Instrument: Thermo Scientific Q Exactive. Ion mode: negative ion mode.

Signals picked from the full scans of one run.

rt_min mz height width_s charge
8.61 72.009 8.0e4 95 -
8.64 203.174 1.5e5 8 -
8.64 307.068 1.0e5 17 -
8.64 148.952 6.3e4 117 -
8.64 331.029 4.1e4 10 -
8.66 286.067 2.0e5 21 -
8.66 164.047 1.3e5 6 -
8.66 160.062 1.2e5 18 -
8.66 145.050 6.4e4 40 -
8.66 165.056 5.1e4 8 -
8.66 283.023 5.0e4 13 -
8.66 114.936 4.4e4 17 -
8.66 166.081 4.4e4 30 -
8.66 165.041 4.1e4 115 -
8.68 225.064 3.3e5 13 1
8.68 130.051 2.2e5 18 -
8.68 368.162 2.1e5 10 1
8.68 248.054 2.0e5 20 -
8.68 261.041 1.9e5 11 -
8.68 204.079 1.4e5 13 -
8.68 280.050 1.3e5 21 -
8.68 429.154 9.8e4 10 -
8.68 288.060 8.0e4 14 -
8.68 144.111 7.6e4 268 -
8.68 205.050 7.6e4 16 -
8.68 484.102 7.4e4 11 -
8.68 282.008 6.8e4 14 -
8.68 159.093 6.6e4 13 -
8.68 263.038 6.5e4 13 -
8.68 338.037 6.3e4 14 -
8.68 344.026 6.1e4 17 -
8.68 239.059 6.1e4 17 -
8.68 172.142 5.9e4 23 -
8.68 234.981 5.4e4 124 -
8.68 164.042 5.4e4 15 -
8.68 299.070 5.1e4 13 -
8.68 407.172 4.8e4 7 -
8.68 175.996 4.6e4 22 -
8.68 236.953 4.4e4 26 -
8.68 125.036 4.3e4 117 -
